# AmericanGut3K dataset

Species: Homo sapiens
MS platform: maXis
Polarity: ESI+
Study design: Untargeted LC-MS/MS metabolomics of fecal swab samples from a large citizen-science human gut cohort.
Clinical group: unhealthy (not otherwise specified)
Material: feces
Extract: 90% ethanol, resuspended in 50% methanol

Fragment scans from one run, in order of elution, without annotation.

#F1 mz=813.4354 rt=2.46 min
169.1329(22);171.1126(36);
173.1283(23);181.0994(13);
199.1077(63);201.1249(16);
217.1210(17);274.1443(17);
314.1730(71);371.1953(71);
397.2060(18);448.2654(13);
500.2720(27);512.2751(70);
613.3253(18);614.3120(15);
811.4267(26);813.4317(100)

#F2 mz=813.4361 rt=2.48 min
116.0730(10);155.0829(11);
171.1120(13);173.1290(17);
181.0985(9);199.1086(66);
201.1221(17);217.1180(8);
227.1039(9);296.1559(9);
314.1727(40);371.1937(16);
397.2099(13);415.2178(9);
512.2755(37);664.3491(12);
795.4268(8);813.4357(100)

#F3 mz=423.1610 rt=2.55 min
251.0819(5);363.1638(13);
407.1831(5);421.1686(100);
423.1598(69)

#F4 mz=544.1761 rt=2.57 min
124.0757(13);138.0911(39);
168.0658(4);200.1351(6);
217.1184(6);228.1360(5);
327.2055(5);340.0667(7);
372.0452(4);373.0575(7);
385.0857(20);390.0688(13);
391.0676(6);403.0973(100);
404.0927(23);407.0925(31);
408.0905(8);544.1743(71)

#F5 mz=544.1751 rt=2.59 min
124.0770(10);138.0918(55);
168.0664(9);308.0907(7);
357.0924(5);372.0527(7);
385.0852(19);386.0900(5);
390.0654(17);391.0711(5);
403.0963(99);404.0999(32);
405.0934(10);407.0932(41);
408.0983(5);544.1751(100)

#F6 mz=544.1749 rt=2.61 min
124.0752(11);138.0910(49);
139.0951(6);168.0662(7);
308.0932(8);372.0530(6);
385.0842(26);386.0919(6);
390.0636(17);403.0961(100);
404.1001(18);405.0948(7);
407.0911(37);408.0950(9);
544.1749(91)

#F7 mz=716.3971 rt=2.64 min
159.0916(25);170.0599(6);
285.1236(47);286.1272(7);
302.1503(100);303.1532(16);
716.3970(7)

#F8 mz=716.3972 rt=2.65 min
130.0668(6);132.0801(6);
159.0922(22);170.0605(7);
285.1236(42);286.1293(7);
302.1507(100);303.1538(23);
716.4000(7)

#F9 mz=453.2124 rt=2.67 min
393.2107(12);451.2154(100);
453.2158(9)

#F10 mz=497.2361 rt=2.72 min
495.2423(51);497.2352(100)

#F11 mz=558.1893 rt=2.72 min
124.0754(12);138.0915(7);
168.0650(4);249.1171(15);
385.0837(19);403.0949(100);
404.0983(21);405.0886(4);
421.1058(10);558.1904(25)

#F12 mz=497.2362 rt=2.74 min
495.2419(44);497.2353(100)

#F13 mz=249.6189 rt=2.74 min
139.0524(8);145.0163(13);
152.0617(4);161.0649(33);
163.0281(17);174.0743(6);
181.0397(7);183.0782(12);
189.0430(16);196.0859(9);
205.0918(39);207.0549(42);
225.0642(7);227.1047(100);
233.0700(31)

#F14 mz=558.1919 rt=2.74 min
124.0761(11);138.0896(6);
177.1093(4);249.1168(9);
385.0854(20);403.0952(100);
404.0992(22);405.0978(6);
421.1057(9);497.2249(4);
558.1888(29)

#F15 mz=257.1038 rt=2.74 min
89.0603(20);117.0931(7);
138.0345(18);147.0389(66);
156.0406(6);159.0477(11);
160.0455(41);161.0691(8);
178.9871(8);182.0578(23);
204.0738(29);205.0177(20);
223.0263(8);223.9152(5);
235.0911(10);239.1469(7);
249.0478(9);257.1037(100)

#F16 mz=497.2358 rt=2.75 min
437.2349(10);495.2413(100);
497.2366(36)

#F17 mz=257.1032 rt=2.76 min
137.0376(10);138.0311(35);
139.0509(15);147.0360(59);
160.0455(49);168.0550(12);
174.0728(37);181.0658(17);
182.0571(39);183.0766(27);
203.0729(31);204.0721(57);
205.0145(35);205.0941(42);
227.1060(31);235.0883(21);
251.0855(15);257.1030(100)

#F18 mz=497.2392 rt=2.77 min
437.2360(11);495.2415(100);
497.2401(9)

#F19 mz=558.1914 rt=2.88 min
124.0765(4);138.0936(6);
385.0845(19);403.0954(100);
404.0973(19);405.0920(5);
421.1073(11);555.2449(22);
555.2985(68);556.2417(8);
556.3056(23);558.1956(36)

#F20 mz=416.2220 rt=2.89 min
86.1004(21);89.0593(100);
116.0719(25);123.0787(12);
133.0854(71);137.0587(14);
147.0787(17);173.0600(16);
175.0959(23);179.0455(12);
187.0874(12);197.0615(18);
200.0801(15);253.1281(14);
325.0593(13);350.1972(18);
397.2381(16);405.2051(14)

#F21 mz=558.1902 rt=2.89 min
138.0901(5);182.0814(4);
385.0879(20);403.0961(100);
404.1004(25);405.0912(7);
421.1067(11);555.2972(65);
556.3049(16);558.1915(41)

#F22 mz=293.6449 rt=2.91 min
89.0595(9);145.0177(14);
161.0655(23);163.0279(22);
181.0366(9);183.0793(16);
189.0441(21);196.0868(21);
205.0931(16);207.0543(53);
218.0991(12);227.1046(23);
233.0694(28);249.1203(23);
251.0793(52);252.0837(10);
271.1314(100);277.0960(60)

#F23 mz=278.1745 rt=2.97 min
114.0956(10);130.0660(11);
131.0499(9);131.1315(29);
147.0648(9);161.0645(10);
214.1056(10);221.0663(10);
221.1297(9);225.0904(16);
231.1105(16);235.0753(9);
244.1659(14);249.1477(10);
253.0878(9);259.1055(17);
270.1658(11);278.1718(100)

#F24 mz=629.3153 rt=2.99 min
315.1524(2);627.3201(37);
629.3149(100)

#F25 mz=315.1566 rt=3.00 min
89.0589(3);145.0178(2);
161.0663(2);163.0279(1);
174.0726(2);189.0417(4);
196.0881(2);205.0931(2);
207.0538(7);218.0993(3);
233.0673(5);240.1129(2);
249.1233(2);251.0787(6);
271.1335(3);277.0961(5);
293.1449(10);315.1569(100)

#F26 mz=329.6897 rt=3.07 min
89.0603(100);121.0636(5);
131.0691(6);133.0857(54);
144.0779(48);158.0999(4);
159.0984(4);166.0906(53);
177.1116(28);188.1044(21);
210.1210(7);211.1430(10);
221.1354(9);232.1298(5);
283.1762(6)

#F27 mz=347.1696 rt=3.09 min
86.0968(5);89.0585(4);
116.0710(5);133.0864(4);
182.0669(5);205.0130(4);
209.0878(4);219.0771(4);
235.1169(6);241.1453(4);
251.0760(5);267.1298(5);
302.1419(4);327.1028(6);
337.1771(5);339.1647(4);
345.1735(7);347.1706(100)

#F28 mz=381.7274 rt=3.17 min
89.0596(100);102.0694(6);
133.0856(92);144.0772(19);
166.0912(36);177.1119(35);
188.1035(36);210.1163(24);
221.1385(17);232.1295(12);
254.1448(7);265.1677(6);
276.1592(8);359.1855(6);
362.2227(10);362.7250(10);
373.2146(34);373.7132(7)

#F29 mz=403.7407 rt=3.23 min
89.0600(100);124.0820(7);
133.0856(84);144.0772(27);
166.0914(40);177.1126(39);
188.1036(31);199.1254(15);
210.1174(22);221.1384(19);
232.1287(15);254.1432(13);
265.1647(7);276.1599(6);
384.2366(25);384.7405(9);
395.2295(30);395.7279(12)

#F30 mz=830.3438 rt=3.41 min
124.0754(4);180.1017(100);
181.1060(13);303.1703(74);
304.1720(11);403.0964(5);
528.1834(15);830.3447(44)

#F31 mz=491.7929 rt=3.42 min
87.0453(12);89.0600(100);
133.0858(80);166.0900(23);
177.1117(45);178.1173(15);
188.1032(23);210.1166(12);
221.1385(24);232.1290(19);
243.1540(12);254.1383(20);
265.1649(15);472.2949(27);
480.8040(23);481.3096(13);
483.2814(31);483.7838(22)

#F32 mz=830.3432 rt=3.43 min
124.0761(5);180.1024(100);
181.1062(12);303.1704(64);
304.1738(7);403.0960(10);
528.1822(8);830.3433(26)

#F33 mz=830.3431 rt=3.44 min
124.0763(5);180.1023(100);
181.1056(10);303.1702(69);
304.1735(13);403.0949(7);
528.1790(15);529.1800(4);
830.3438(45)

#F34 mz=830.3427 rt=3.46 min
124.0772(8);180.1019(100);
181.1058(11);301.1534(4);
303.1707(62);304.1728(11);
403.0958(12);528.1798(9);
830.3448(31)

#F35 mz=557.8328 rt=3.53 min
89.0592(100);133.0856(94);
144.0777(22);177.1114(62);
188.1063(24);210.1187(18);
221.1389(44);232.1292(32);
254.1386(15);276.1533(18);
538.3338(21);538.8281(19);
546.8452(38);547.3448(28);
549.3203(73);549.8157(39);
555.3476(18);557.8311(78)

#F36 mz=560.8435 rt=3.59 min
80.0544(17);87.0453(22);
89.0595(90);102.0689(26);
120.0876(8);124.0804(18);
131.0697(13);133.0850(100);
155.0987(32);175.0955(10);
177.1120(62);199.1251(18);
221.1412(32);228.1264(9);
243.1503(18);276.1573(7);
558.3120(10);559.3101(9)

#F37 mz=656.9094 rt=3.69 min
89.0597(75);124.0815(12);
133.0858(100);155.0989(8);
166.0884(14);177.1134(57);
178.1191(9);188.1016(14);
199.1273(16);210.1153(15);
221.1406(27);232.1300(16);
296.1862(9);303.1671(10);
648.3943(8);653.3802(20);
655.3509(31);656.9006(23)

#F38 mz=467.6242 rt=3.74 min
80.0554(14);89.0601(87);
102.0672(18);124.0804(28);
133.0851(100);144.0776(14);
146.0935(11);155.0984(25);
156.0775(7);166.0907(15);
168.1085(7);177.1139(19);
178.1165(11);199.1257(10);
215.1298(20);221.1375(20);
243.1495(7);435.2516(7)

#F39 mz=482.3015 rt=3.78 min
87.0449(21);89.0598(100);
102.0676(16);124.0805(31);
131.0712(10);133.0856(94);
134.0888(11);144.0773(10);
146.0934(14);155.1015(31);
164.1022(9);166.0894(14);
177.1107(57);199.1253(23);
215.1284(16);221.1391(25);
243.1528(13);287.1760(9)

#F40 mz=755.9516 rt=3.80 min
89.0603(90);119.0872(23);
124.0808(29);131.0842(34);
133.0857(100);141.0905(25);
149.0996(18);169.0996(19);
177.1092(30);265.1623(24);
635.2275(20);744.9645(28);
745.4648(49);747.4472(19);
747.9425(20);753.4750(60);
753.9763(83);755.9474(68)

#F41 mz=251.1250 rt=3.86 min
93.0700(9);96.0897(6);
105.0712(9);110.0566(9);
120.0800(7);135.0790(8);
145.1019(8);150.0396(11);
155.9733(9);169.1053(8);
197.0590(8);200.8584(6);
224.9812(9);229.9161(7);
231.9436(9);235.1242(8);
235.1526(10);251.1279(100)

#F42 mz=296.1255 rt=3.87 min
103.0398(9);124.0740(15);
125.9632(9);133.1019(14);
136.0759(17);139.1070(12);
140.0827(9);144.0714(10);
163.1520(9);167.0850(9);
168.0921(14);185.0316(11);
212.0836(9);259.1461(13);
276.1275(11);284.1457(9);
294.1587(11);296.1281(100)

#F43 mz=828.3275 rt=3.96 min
301.1548(100);302.1570(15);
528.1805(13);828.3259(7)

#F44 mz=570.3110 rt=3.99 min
89.0604(9);201.1488(9);
255.2160(22);256.2143(9);
353.1711(16);412.3253(40);
431.3398(10);454.3325(8);
472.3311(16);482.3031(9);
492.2817(9);510.2877(23);
511.2899(17);515.2731(10);
567.3222(9);568.2705(16);
568.3916(11);570.3062(100)

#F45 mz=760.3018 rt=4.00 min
133.0860(10);199.1533(9);
271.1437(9);305.1812(10);
317.1430(8);347.0659(15);
348.0744(10);422.2066(12);
437.2357(10);470.1344(16);
482.2239(10);504.1805(17);
505.1979(9);519.2056(11);
563.1926(15);636.2275(9);
636.3073(8);760.3008(100)

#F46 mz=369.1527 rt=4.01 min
111.0799(10);145.0972(10);
150.0991(9);150.1293(9);
169.1019(22);189.0868(10);
249.1103(24);265.0669(9);
271.0552(9);281.0966(10);
306.9941(11);315.1830(9);
333.2191(9);334.1788(16);
335.2168(19);351.2192(10);
367.2018(16);369.1495(100)

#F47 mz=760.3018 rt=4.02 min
81.0324(10);131.0880(12);
213.1335(10);271.1442(15);
273.1665(9);347.0694(21);
364.2016(13);422.2115(27);
429.1663(9);470.1433(18);
470.2711(9);471.1467(14);
504.1875(11);519.2114(9);
563.1974(9);635.2173(14);
637.2307(10);760.3007(100)

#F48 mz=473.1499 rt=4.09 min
138.0922(5);173.0156(5);
185.0009(13);213.1035(7);
229.1354(10);273.1243(8);
288.1425(26);355.2619(8);
391.1745(28);392.1799(15);
393.1969(15);407.1698(8);
407.2258(6);453.2424(6);
456.2659(6);471.2167(5);
471.2463(6);473.1510(100)

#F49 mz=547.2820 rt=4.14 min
86.0965(4);89.0592(7);
115.0750(5);133.0853(10);
143.0430(4);189.0523(11);
190.0592(5);201.1136(4);
210.1182(6);274.1434(100);
275.1455(20);293.2081(5);
459.2881(5);544.3404(5);
545.2542(4);545.3120(7);
545.3795(5);547.2882(8)

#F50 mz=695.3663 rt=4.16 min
180.1012(10);207.1110(10);
208.0962(30);209.1011(10);
252.1236(22);264.1202(11);
280.1195(100);281.1180(13);
301.1563(10);343.1634(51);
387.1917(13);405.1999(16);
406.2154(15);427.1862(10);
445.2036(11);552.2656(9);
677.3391(11);695.3685(22)

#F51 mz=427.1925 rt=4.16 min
93.0697(14);136.0751(9);
145.1048(13);176.1142(9);
207.1419(9);223.1490(10);
277.2216(13);302.1423(11);
307.1521(13);355.2278(10);
373.2721(21);407.2786(9);
408.1787(11);412.3257(18);
425.1767(9);425.2212(11);
425.2875(11);427.1946(100)

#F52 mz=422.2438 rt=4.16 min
83.0482(32);91.0550(16);
121.0988(17);133.1069(16);
147.1177(18);165.1307(46);
177.1151(16);180.0935(16);
181.1037(19);185.1302(16);
239.1430(15);272.1104(16);
278.1104(25);285.1627(32);
298.1519(100);299.1659(21);
345.1923(20);387.2615(27)

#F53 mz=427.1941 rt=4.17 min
83.0488(10);121.0989(16);
134.1007(10);136.0731(8);
163.0728(9);165.1267(25);
169.1035(9);219.0952(9);
260.1729(10);286.1373(10);
302.0970(10);373.2376(11);
391.2554(9);394.2015(8);
424.2885(13);425.2277(15);
425.2880(20);427.1935(100)

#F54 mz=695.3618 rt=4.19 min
208.0963(25);252.1257(22);
264.1233(10);280.1204(100);
281.1174(21);301.1531(25);
302.1573(12);343.1632(46);
344.1717(12);387.2055(11);
405.2005(22);406.2080(11);
427.1892(24);428.1966(13);
552.2621(11);570.2862(11);
592.3047(10);677.3474(9)

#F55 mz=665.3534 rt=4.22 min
89.0580(26);133.0869(48);
146.0924(32);177.1138(31);
180.1016(30);208.0986(41);
234.1103(27);315.1748(100);
343.1660(41);357.1811(28);
358.1888(27);375.1912(45);
397.1788(50);399.1892(21);
504.2474(21);522.2593(26);
591.3232(19);648.3421(22)

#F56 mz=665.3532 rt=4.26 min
89.0586(15);208.0962(44);
221.1429(21);250.1060(25);
315.1701(100);316.1741(37);
343.1642(60);344.1635(17);
345.1712(19);357.1792(39);
375.1906(37);399.1891(24);
505.2506(31);522.2529(43);
647.3508(35);663.3398(15);
663.4062(17);665.3567(15)

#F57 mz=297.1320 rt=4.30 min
84.0813(9);86.0975(19);
112.0754(25);115.0580(20);
120.0789(8);131.0506(13);
139.0821(8);141.0713(63);
145.1055(8);169.0663(58);
187.0753(10);197.0628(17);
215.0699(65);215.1251(12);
216.1340(11);282.2527(8);
295.1512(10);297.1322(100)

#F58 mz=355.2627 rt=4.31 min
117.0698(15);121.0995(25);
133.0997(19);135.1166(17);
149.1032(13);149.1366(21);
173.0967(15);173.1262(14);
221.1517(19);247.1700(26);
261.1848(14);280.2406(13);
297.2445(14);305.1131(13);
319.1670(13);337.2527(13);
353.2394(15);355.2600(100)

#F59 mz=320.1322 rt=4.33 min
104.0379(6);121.1000(6);
131.0529(11);132.0544(8);
135.1153(10);138.0528(6);
160.0481(11);168.1019(6);
174.2225(8);187.0408(9);
188.0460(19);203.0272(7);
235.0404(36);266.0849(7);
283.0620(6);303.2308(8);
318.1716(18);320.1325(100)

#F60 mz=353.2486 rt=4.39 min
111.0436(10);175.0733(14);
175.1120(11);186.1358(11);
197.1336(20);199.1541(11);
204.0948(11);211.1479(12);
225.1542(11);239.1342(13);
245.1531(11);267.1753(11);
271.1580(12);307.2385(17);
337.1948(12);351.1751(15);
351.2072(22);353.2449(100)

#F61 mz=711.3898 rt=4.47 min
89.0598(16);115.0520(15);
281.1270(18);287.1308(15);
298.1483(25);300.1676(39);
303.1647(15);327.1771(18);
377.2256(22);389.2020(19);
403.2133(16);423.2445(24);
461.2225(100);463.2307(30);
586.3066(67);587.3029(30);
709.4639(19);711.3892(63)

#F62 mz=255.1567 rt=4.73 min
85.0291(7);89.0594(8);
105.0688(7);122.0318(8);
156.0629(10);159.0340(8);
159.1187(16);180.1100(12);
185.0934(9);190.1317(15);
195.1385(9);201.1631(9);
209.1988(8);227.1599(9);
228.1158(9);239.1516(19);
245.1317(8);255.1600(100)

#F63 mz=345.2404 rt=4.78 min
76.9996(7);91.0522(9);
95.0889(8);119.0882(7);
125.0767(8);129.0907(7);
131.0859(7);133.0910(16);
140.1073(8);161.0672(12);
172.1246(10);201.1673(7);
249.1103(8);266.2129(10);
297.2192(7);301.1712(8);
343.1929(15);345.2372(100)

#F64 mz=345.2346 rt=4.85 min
219.0779(5);285.1951(15);
343.2092(100);345.2362(53)

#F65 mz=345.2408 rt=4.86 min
285.1931(5);343.2101(74);
345.2398(100)

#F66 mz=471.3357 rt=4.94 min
171.1379(100);172.1412(11);
453.3061(14)

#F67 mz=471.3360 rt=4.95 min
171.1380(100);172.1404(8);
453.3088(15)

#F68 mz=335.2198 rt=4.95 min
86.0971(13);127.0683(8);
133.0661(9);135.1232(11);
147.1171(7);151.0756(8);
153.0934(9);157.1037(9);
166.0497(9);173.1332(8);
191.0347(9);203.1160(12);
216.1577(8);260.2137(8);
309.2261(8);315.1477(9);
332.1377(7);335.2191(100)

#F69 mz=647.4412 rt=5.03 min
89.0609(9);133.0881(5);
171.1382(100);172.1430(14);
629.4039(18);630.4132(5);
647.4453(24)

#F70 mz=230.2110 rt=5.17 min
124.0896(7);144.1144(8);
148.0856(7);149.9385(6);
163.0789(6);173.0650(9);
184.2062(9);202.2142(37);
203.2233(10);212.1983(4);
230.2132(100)

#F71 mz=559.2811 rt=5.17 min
146.0545(12);152.0691(15);
166.0852(21);175.1458(11);
192.0994(16);238.0659(12);
245.1573(18);285.1706(15);
303.1705(12);326.1377(14);
361.1141(16);419.1223(11);
474.1936(100);475.1892(19);
556.2952(12);557.1266(11);
557.2463(17);557.3147(27)

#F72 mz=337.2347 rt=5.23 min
79.0534(5);81.0698(3);
89.0612(4);143.0883(4);
177.0877(3);187.1149(4);
219.1372(4);225.0324(3);
234.1137(3);239.0798(5);
244.1811(3);249.2269(3);
273.2128(3);289.1865(4);
307.8840(4);335.1331(4);
335.2237(11);337.2347(100)

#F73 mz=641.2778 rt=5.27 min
125.0946(5);128.0631(5);
129.0714(5);157.1032(5);
189.0881(5);199.1494(15);
200.1584(6);313.2742(11);
337.2182(5);519.2604(5);
521.2305(7);579.2814(8);
581.2609(25);582.2581(5);
624.3918(5);639.2996(26);
639.3744(5);641.2785(100)

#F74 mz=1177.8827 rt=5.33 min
339.2681(5);357.2778(100);
358.2815(28);375.2876(17);
785.5956(26);786.6088(11);
787.5834(6)
